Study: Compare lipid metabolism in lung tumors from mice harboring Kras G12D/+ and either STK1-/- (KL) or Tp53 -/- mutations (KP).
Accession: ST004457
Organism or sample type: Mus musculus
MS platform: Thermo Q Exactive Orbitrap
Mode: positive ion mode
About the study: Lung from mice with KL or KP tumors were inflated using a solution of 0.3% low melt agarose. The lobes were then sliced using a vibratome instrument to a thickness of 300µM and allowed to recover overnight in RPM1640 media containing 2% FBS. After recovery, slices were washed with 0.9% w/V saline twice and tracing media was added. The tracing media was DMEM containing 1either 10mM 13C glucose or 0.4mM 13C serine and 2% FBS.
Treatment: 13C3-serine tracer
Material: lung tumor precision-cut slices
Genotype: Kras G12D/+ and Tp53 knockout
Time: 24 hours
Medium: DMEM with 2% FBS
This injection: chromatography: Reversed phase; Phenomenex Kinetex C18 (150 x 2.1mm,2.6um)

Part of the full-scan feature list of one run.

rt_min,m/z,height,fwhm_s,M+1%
7.28,363.310,1.6e6,5,21
7.28,580.493,1.3e6,5,35
7.28,411.287,8.7e5,4,25
7.28,296.295,6.3e5,6,-
7.29,594.376,4.3e6,7,33
7.29,623.316,2.8e6,4,27
7.29,376.318,1.1e6,9,20
7.29,417.336,9.3e5,6,28
7.29,284.331,6.2e5,19,-
7.29,413.384,6.1e5,9,25
7.30,601.334,4.6e6,5,31
7.30,341.305,1.5e6,6,22
7.30,570.355,8.9e5,5,32
7.30,504.307,6.6e5,6,31
7.31,403.320,1.5e6,5,27
7.31,608.392,6.6e5,6,34
7.34,444.368,3.3e6,9,25
7.35,515.313,9.5e5,5,45
7.36,478.328,1.1e6,4,22
7.36,404.315,5.6e5,5,-
7.37,526.313,3.2e6,8,31
7.37,534.295,3.1e6,7,26
7.37,555.387,2.0e6,6,33
7.37,546.316,6.3e5,7,37
7.38,529.323,7.3e5,9,28
7.38,546.355,1.3e6,6,33
7.38,322.274,5.6e5,6,-
7.39,319.284,2.1e6,5,16
7.39,583.504,1.1e6,6,36
7.39,336.311,9.5e5,6,16
7.39,370.331,5.9e5,6,-
7.40,309.349,2.6e6,15,20
7.40,565.493,8.2e5,6,-
7.41,315.174,2.2e6,5,27
7.41,544.337,9.8e5,6,-
7.41,342.300,7.9e5,8,20
7.41,605.486,7.1e5,6,36
7.41,676.415,7.0e5,7,36
7.43,319.299,2.4e6,6,23
7.43,513.318,6.8e5,5,29
7.44,376.318,4.0e6,6,22
7.44,413.385,1.9e6,6,24
7.44,302.305,1.1e6,11,-
7.44,495.309,5.8e5,5,-
7.45,475.297,2.1e6,5,34
7.45,492.324,9.6e5,5,28
7.45,436.282,6.7e5,5,24
7.45,476.274,3.8e6,6,23
7.45,285.242,7.8e5,9,18
7.46,304.312,6.1e5,11,-
7.47,674.483,8.0e5,6,45
7.47,679.439,6.3e5,5,41
7.48,339.289,5.5e5,7,24
7.49,348.287,1.2e6,5,18
7.49,504.308,7.0e5,6,31
7.49,385.353,6.7e5,5,25
7.50,326.305,4.4e6,5,20
7.50,308.294,3.8e6,5,22
7.50,360.362,2.2e6,12,26
7.50,409.331,1.9e6,5,29
7.50,502.290,9.5e5,6,26
7.52,275.258,1.5e6,5,16
7.52,500.373,7.4e5,6,35
7.53,473.323,1.9e6,5,28
7.53,415.320,9.4e5,5,24
7.53,286.310,6.7e5,7,23
7.53,343.284,6.3e5,5,23
7.53,365.266,5.8e5,5,19
7.54,433.331,2.9e6,5,29
7.54,451.341,7.9e5,5,29
7.54,493.388,6.2e5,5,-
7.55,324.326,2.4e6,5,23
7.57,335.294,4.4e6,6,23
7.57,725.616,2.7e6,4,43
7.57,390.276,1.3e6,6,17
7.57,482.405,6.3e5,5,24
7.58,713.616,6.7e5,5,51
7.59,362.302,2.8e6,6,22
7.59,544.337,2.4e6,6,27
7.59,399.369,1.3e6,5,24
7.60,515.387,2.9e6,6,27
7.60,414.357,2.6e6,6,25
7.62,457.328,3.6e6,7,29
7.62,399.325,2.1e6,6,29
7.62,435.347,2.0e6,6,29
7.62,477.393,9.5e5,6,32
7.62,421.330,5.5e5,4,29
7.64,379.238,1.3e6,5,26
7.64,250.086,5.4e5,4,23
7.65,362.211,5.2e5,5,31
7.65,656.568,1.1e6,6,34
7.65,357.347,6.0e5,6,20
7.67,597.520,3.4e6,6,36
7.67,579.509,3.1e6,6,38
7.68,348.290,1.1e6,6,26
7.68,438.378,5.4e5,6,-
7.69,619.502,3.2e6,6,39
7.69,688.499,3.2e6,5,38
7.69,693.454,2.7e6,5,39
7.69,502.290,1.8e6,6,23
7.69,530.324,1.2e6,5,27
7.69,353.245,1.1e6,5,25
7.70,403.305,5.4e6,5,25
7.70,452.373,4.4e6,6,29
7.70,473.340,1.3e6,5,29
7.71,704.447,1.8e6,6,35
7.72,344.262,7.7e5,13,-
7.72,365.277,5.3e5,12,20
7.72,301.211,2.0e6,7,16
7.72,602.371,1.6e6,6,33
7.72,620.381,9.1e5,5,29
7.73,642.363,8.0e5,5,28
7.73,349.259,5.4e5,39,-
7.75,351.250,1.3e6,7,21
7.77,439.314,1.6e6,5,21
7.77,329.268,1.0e6,8,20
7.77,311.258,6.9e5,12,-
7.77,572.371,6.5e5,5,34
7.77,269.247,6.1e5,6,20
7.80,378.297,6.6e5,5,20
7.81,356.315,3.2e6,5,24
7.82,537.368,5.5e6,6,25
7.82,514.381,1.0e6,5,-
7.82,389.268,8.3e5,6,22
7.83,504.342,3.0e6,6,25
7.83,510.355,2.8e6,6,27
7.83,454.277,2.4e6,10,24
7.83,545.361,1.2e6,9,29
7.83,532.338,5.5e5,6,26
7.86,530.324,1.3e6,5,30
7.87,532.365,1.6e6,5,28
7.87,514.355,1.4e6,5,29
7.87,491.344,1.3e6,10,-
7.87,554.347,8.8e5,4,26
7.88,280.263,8.7e5,5,18
7.88,396.347,6.7e5,6,23
7.89,417.332,4.7e6,6,22
7.89,476.380,6.2e5,6,30
7.90,584.473,5.9e5,5,29
7.91,411.369,1.6e6,11,-
7.91,548.371,1.1e6,5,33
7.91,523.360,5.1e5,7,-
7.92,495.321,1.2e6,6,22
7.93,468.308,5.4e5,6,23
7.93,460.280,4.9e6,7,22
7.93,462.295,1.3e6,6,20
7.93,415.316,1.2e6,5,28
7.93,652.418,5.7e5,5,40
7.95,355.283,9.0e5,7,19
7.95,466.389,7.1e5,5,33
7.95,482.261,5.7e5,8,26
7.96,379.284,1.2e6,5,23
7.96,305.247,6.5e5,7,22
7.96,401.266,5.7e5,4,25
7.96,377.266,5.5e5,5,19
7.98,428.373,1.0e6,5,-
7.99,540.447,5.7e5,5,31
8.00,376.318,2.4e6,3,-
8.00,378.334,1.6e6,5,25
8.02,620.410,9.2e5,6,38
8.06,508.377,8.3e5,6,29
8.09,546.353,1.2e6,6,30
8.11,1026.611,5.9e5,4,65
8.12,669.331,6.8e5,5,40
8.12,994.593,6.6e5,4,60
8.12,686.358,6.1e5,5,38
8.12,581.243,5.5e5,5,40
8.13,697.361,3.3e6,5,33
8.13,1290.630,1.8e6,4,72
8.13,675.260,9.6e5,6,39
8.13,972.481,7.1e5,4,109
8.13,656.808,6.6e5,4,70
8.13,1295.585,5.5e5,4,71
8.14,696.353,2.7e6,6,-
8.15,684.396,6.7e5,15,44
8.17,595.504,1.2e6,8,36
8.18,678.470,5.9e5,9,-
8.19,608.393,5.8e5,6,34
8.19,504.306,5.6e5,5,27
8.20,622.408,1.3e6,7,32
8.22,597.484,5.9e5,6,39
8.32,729.648,4.5e6,5,46
8.32,707.666,2.3e6,5,48
8.32,562.327,7.4e5,6,27
8.32,604.311,5.3e5,6,30
8.35,733.606,8.9e5,5,44
8.37,715.583,1.3e6,4,45
8.41,504.306,3.0e6,6,28
8.41,963.642,1.5e6,4,49
8.41,633.481,8.4e5,5,39
8.42,611.500,2.2e6,5,37
8.42,985.624,7.0e5,4,50
8.42,680.450,1.8e6,6,38
8.42,526.288,7.8e5,8,-
8.43,523.325,1.7e6,6,28
8.50,550.387,7.2e5,6,34
8.53,716.532,6.9e5,6,42
8.53,721.487,5.6e5,6,41
8.57,543.419,1.2e6,5,30
8.61,678.471,1.0e6,15,40
8.73,825.695,8.8e5,7,51
8.74,563.515,6.9e5,6,39
8.76,527.479,5.0e5,5,34
8.79,565.400,2.5e6,5,31
8.80,508.376,2.3e6,6,29
8.80,538.387,6.7e5,6,30
8.81,628.195,7.8e5,5,49
8.83,510.392,1.5e6,6,31
8.88,523.353,8.2e5,6,25
8.89,501.371,1.8e6,6,30
8.97,629.508,4.3e6,6,39
8.97,611.498,9.9e5,6,-
8.98,595.503,1.3e6,5,35
8.98,587.474,9.4e5,5,43
8.98,612.504,6.6e5,5,55
9.15,655.585,1.6e6,4,44
9.19,755.559,1.0e6,4,46
9.19,760.515,7.2e5,4,49
9.19,738.532,5.7e5,5,47
9.23,1123.850,5.9e5,4,75
9.25,532.435,5.1e5,6,39
9.26,552.401,1.8e6,5,25
9.26,851.584,5.8e5,6,-
9.27,601.490,1.0e6,5,37
9.28,635.496,1.1e6,5,38
9.28,791.562,5.4e5,24,-
9.29,595.504,8.6e5,6,32
9.30,959.490,6.0e5,5,68
9.32,790.558,1.1e6,24,-
9.34,948.330,7.4e5,5,42
9.40,657.235,1.1e6,5,26
9.40,905.478,5.6e5,5,90
9.43,598.431,5.9e5,6,33
9.44,733.549,5.6e5,5,38
9.45,695.630,1.5e6,5,45
9.45,619.614,5.5e6,4,44
9.47,690.469,5.7e5,7,44
9.52,595.504,2.5e6,5,39
9.52,635.497,1.3e6,5,36
9.52,788.543,9.6e5,13,-
9.53,508.436,2.5e6,6,35
9.55,702.213,8.6e5,5,56
9.62,925.520,5.4e5,6,56
9.68,823.657,1.7e6,4,61
9.69,604.433,9.1e5,6,36
9.70,933.571,5.5e5,5,50
9.75,671.645,2.1e6,4,45
9.79,748.548,1.6e6,6,42
9.83,803.543,1.2e6,4,52
9.85,606.476,1.6e6,5,34
9.88,744.517,6.5e5,7,48
9.93,941.576,6.2e5,5,50
9.95,917.576,1.3e6,5,51
9.97,597.519,8.4e5,5,40
10.02,927.535,5.4e5,6,56
10.04,854.939,5.3e5,5,97
10.04,799.676,5.3e5,5,50
10.05,827.707,2.1e6,4,54
10.05,512.197,1.9e6,6,22
10.05,832.958,1.6e6,5,95
10.05,1686.891,5.7e5,5,93
10.06,860.313,1.1e6,5,40
10.06,1153.719,9.8e5,7,64
10.07,749.542,6.1e5,5,53
10.10,722.532,8.1e5,5,40
10.11,510.451,4.3e6,6,33
10.11,862.624,2.7e6,6,52
10.11,759.929,1.7e6,6,88
10.11,1540.833,1.2e6,5,83
10.11,1518.851,7.9e5,6,88
10.11,781.911,7.0e5,6,77
10.12,657.234,4.8e6,5,26
10.12,1065.703,8.8e5,6,64
10.13,580.433,1.6e6,6,35
10.16,521.456,1.7e6,7,34
10.17,694.501,2.9e6,6,37
10.17,715.451,5.1e5,6,39
10.18,776.231,8.0e5,5,73
10.18,645.626,5.7e5,4,41
10.19,774.564,1.1e6,13,52
10.19,673.589,7.0e5,43,-
10.20,571.396,6.3e5,5,35
10.20,920.769,3.7e6,42,-
10.20,749.542,1.2e6,5,43
10.20,922.776,8.7e5,41,24
10.20,566.441,6.3e5,5,31
10.21,949.804,1.4e6,38,39
10.21,668.633,1.2e6,26,49
10.21,885.808,5.2e5,32,-
10.22,878.798,9.6e5,27,-
10.22,737.639,8.8e5,7,44
10.22,571.471,7.4e5,6,39
10.22,847.747,5.9e5,21,20
10.23,969.772,3.2e6,22,35
10.23,606.448,3.1e6,5,33
10.23,822.744,3.0e6,25,21
10.23,921.773,2.4e6,42,-
10.23,903.810,6.0e5,25,54
10.23,735.623,5.6e5,6,54
10.24,948.801,2.0e6,40,-
10.24,874.785,1.8e6,29,62
10.24,870.754,1.3e6,42,59
10.24,924.801,1.2e6,37,75
10.24,951.810,8.6e5,32,-
10.24,884.805,8.5e5,29,-
10.24,928.813,7.1e5,32,-
10.24,793.499,5.9e5,4,43
10.24,1191.696,5.1e5,5,58
10.25,649.659,3.9e6,3,46
10.25,651.495,1.2e6,3,44
10.25,1169.714,9.1e5,5,68
10.25,722.532,8.1e5,5,54
10.26,646.539,1.3e6,5,42
10.27,889.497,2.7e6,11,53
10.27,1153.718,1.0e6,5,77
10.27,1156.737,8.6e5,5,61
10.27,723.660,5.3e5,14,-
10.27,698.495,6.1e5,4,54
10.28,759.620,1.2e6,6,51
10.28,961.601,6.4e5,5,63
10.29,747.535,5.6e5,28,-
10.33,547.471,3.8e6,9,40
10.33,743.625,5.8e5,8,43
10.34,741.466,8.7e5,8,52
10.34,796.547,8.2e5,6,66
10.34,736.511,1.6e6,7,42
10.34,719.485,1.0e6,8,48
10.35,849.505,4.7e6,6,56
10.35,536.467,2.2e6,6,39
10.35,800.531,7.3e5,5,43
10.36,867.516,2.5e6,10,56
10.37,831.495,1.6e6,5,52
10.38,783.563,6.4e5,6,-
10.38,817.559,5.5e5,6,-
10.39,860.542,2.1e6,10,44
10.39,772.547,2.0e6,7,43
10.39,825.505,1.9e6,5,46
10.39,752.506,1.6e6,6,-
10.39,843.518,9.1e5,6,57
10.39,865.498,8.6e5,6,55
10.39,585.239,6.8e5,5,28
10.39,807.495,6.4e5,5,39
10.40,836.542,3.4e6,11,50
10.40,819.516,2.1e6,6,48
10.40,783.495,1.3e6,5,56
10.40,850.542,9.6e5,9,43
10.40,590.480,7.7e5,5,32
10.40,750.564,6.1e5,4,52
10.41,801.505,4.0e6,5,49
10.41,833.517,7.9e5,9,55
10.41,841.498,1.8e6,6,55
10.41,988.940,1.0e6,15,-
10.41,992.738,9.2e5,8,-
10.42,547.519,1.7e6,5,34
10.42,587.511,6.4e5,4,35
10.42,1171.729,5.6e5,5,63
10.44,989.944,8.1e5,13,47
10.45,825.693,2.3e6,53,-
10.45,793.499,9.1e5,6,49
10.45,788.543,8.5e5,10,-
10.45,993.742,6.5e5,9,37
10.45,735.495,5.8e5,5,40
10.46,850.696,1.4e6,43,32
10.46,753.507,1.2e6,12,41
10.46,934.639,7.7e5,5,68
10.46,734.498,7.5e5,5,-
10.46,771.516,6.7e5,6,42
10.47,540.503,4.5e6,5,36
10.47,673.527,1.5e6,7,35
10.47,729.542,1.3e6,5,43
10.47,632.464,4.4e6,6,36
10.47,826.696,1.2e6,53,-
10.47,810.527,9.0e5,6,58
10.48,621.487,1.0e6,8,44
10.49,874.543,3.4e6,6,51
10.49,857.516,2.5e6,6,54
10.49,879.498,1.2e6,5,55
10.50,814.542,7.4e5,6,50
10.50,948.559,5.9e5,5,50
10.51,745.500,3.5e6,8,44
10.51,767.482,2.6e6,6,44
10.51,748.548,1.3e6,20,49
10.51,862.559,5.9e5,12,49
10.52,851.521,8.6e5,6,51
10.53,899.708,1.6e6,51,-
10.53,924.559,1.4e6,5,63
10.53,907.533,7.1e5,4,60
10.54,887.562,5.4e5,12,-
10.54,905.514,6.1e5,7,-
10.55,884.541,1.4e6,6,-
10.55,776.579,7.0e5,6,47
10.56,876.559,2.6e6,5,48
10.56,859.532,1.7e6,6,-
10.56,881.514,7.8e5,5,54
10.56,678.507,7.1e5,5,36
10.57,790.558,9.7e5,6,-
10.58,695.485,5.0e6,5,39
10.58,717.467,3.8e6,5,37
10.59,778.522,2.4e6,16,-
10.59,860.541,2.3e6,5,46
